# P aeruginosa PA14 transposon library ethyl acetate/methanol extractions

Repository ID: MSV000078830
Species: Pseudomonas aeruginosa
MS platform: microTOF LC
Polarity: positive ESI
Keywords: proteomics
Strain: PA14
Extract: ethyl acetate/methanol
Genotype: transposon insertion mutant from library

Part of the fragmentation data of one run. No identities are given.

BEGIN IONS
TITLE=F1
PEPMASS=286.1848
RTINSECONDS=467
147.068 11
159.063 13
174.050 15
175.056 32
176.069 31
186.055 100
187.054 17
188.068 49
189.073 35
198.088 11
200.069 24
254.162 15
284.207 10
284.322 17
END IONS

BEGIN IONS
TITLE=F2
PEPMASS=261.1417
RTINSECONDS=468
146.056 100
147.068 31
152.025 12
158.073 14
159.057 8
172.091 11
174.054 11
175.060 97
176.067 14
186.083 27
188.069 42
189.078 12
258.873 8
259.155 18
END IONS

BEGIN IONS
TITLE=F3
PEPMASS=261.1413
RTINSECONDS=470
146.048 10
147.063 9
148.073 11
158.056 10
159.060 13
175.057 100
176.061 16
188.062 19
END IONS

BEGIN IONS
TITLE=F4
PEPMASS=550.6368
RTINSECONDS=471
135.106 35
286.184 41
295.226 32
296.344 41
298.346 100
311.016 53
363.341 38
365.117 36
378.253 35
400.194 73
531.492 42
547.472 24
548.614 29
END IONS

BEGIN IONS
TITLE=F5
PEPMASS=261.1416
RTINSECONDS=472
114.050 14
133.046 24
146.051 24
172.065 14
175.060 100
176.056 16
187.052 14
188.065 30
201.107 26
245.176 14
END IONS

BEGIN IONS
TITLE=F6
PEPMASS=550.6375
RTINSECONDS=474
85.089 4
286.187 6
291.222 3
296.329 3
298.350 11
326.367 3
332.138 4
351.725 6
447.254 5
487.087 3
548.613 3
550.630 100
END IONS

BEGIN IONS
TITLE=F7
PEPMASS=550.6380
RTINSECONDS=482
261.088 6
286.190 2
288.195 3
297.323 4
298.348 14
299.365 3
482.274 4
505.432 6
509.438 3
533.510 3
548.605 3
550.633 100
END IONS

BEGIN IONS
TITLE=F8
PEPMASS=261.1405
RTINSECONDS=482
118.054 13
130.057 16
147.063 13
148.074 16
149.832 15
159.064 17
163.057 22
169.053 20
174.045 18
175.058 100
176.061 18
188.067 73
189.066 19
259.165 13
END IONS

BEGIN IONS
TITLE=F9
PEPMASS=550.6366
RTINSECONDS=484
85.090 5
236.211 3
294.213 4
298.351 17
299.230 4
355.299 4
425.385 4
489.401 3
509.384 3
548.439 4
548.617 6
550.636 100
END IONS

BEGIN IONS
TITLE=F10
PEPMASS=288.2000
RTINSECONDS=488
146.049 7
159.061 8
162.049 7
171.056 8
174.054 8
175.059 47
176.070 13
184.075 9
186.054 48
187.058 17
188.073 23
189.079 7
286.180 51
288.198 100
END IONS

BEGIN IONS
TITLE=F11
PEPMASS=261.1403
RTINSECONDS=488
146.053 31
147.060 25
159.061 11
162.049 15
174.050 10
175.059 100
176.066 19
187.089 17
188.068 35
189.073 11
199.134 11
END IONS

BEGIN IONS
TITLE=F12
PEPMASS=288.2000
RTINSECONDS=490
69.053 7
146.054 14
147.078 8
172.074 12
174.045 7
175.061 35
176.061 12
186.053 64
187.057 9
189.078 9
192.061 8
245.138 9
286.178 92
288.198 100
END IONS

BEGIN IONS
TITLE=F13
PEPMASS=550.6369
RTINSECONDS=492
213.069 74
226.121 64
243.067 50
265.972 64
286.165 76
296.340 55
298.359 100
299.347 69
428.002 52
507.359 81
526.979 62
547.388 60
548.188 62
548.394 69
END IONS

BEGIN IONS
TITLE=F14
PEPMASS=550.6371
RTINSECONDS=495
123.115 19
293.183 31
298.350 100
379.173 39
466.008 23
547.782 17
548.349 18
548.581 24
END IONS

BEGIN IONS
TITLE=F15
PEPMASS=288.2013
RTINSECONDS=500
147.068 6
159.066 5
162.049 7
172.067 6
175.060 39
176.062 6
184.076 6
186.053 53
187.053 13
188.069 8
189.065 5
201.073 5
286.182 50
288.200 100
END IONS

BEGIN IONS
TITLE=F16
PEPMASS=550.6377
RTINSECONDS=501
64.967 4
271.238 5
286.187 3
298.355 15
299.348 9
372.109 4
507.370 4
531.424 3
547.531 3
548.366 4
548.594 4
550.635 100
END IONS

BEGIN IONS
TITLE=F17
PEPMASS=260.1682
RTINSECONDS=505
146.052 13
147.059 19
159.065 20
160.102 10
175.059 100
184.092 12
188.065 52
189.073 14
END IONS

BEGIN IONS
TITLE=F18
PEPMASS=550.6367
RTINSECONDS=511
83.061 4
135.107 3
239.079 3
284.217 4
296.325 6
298.348 18
299.347 13
305.056 2
314.106 3
510.403 3
531.246 2
547.487 4
548.380 3
550.631 100
END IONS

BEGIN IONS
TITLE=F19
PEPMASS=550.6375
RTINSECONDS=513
270.198 39
298.347 100
508.359 36
531.466 48
547.383 28
547.498 38
END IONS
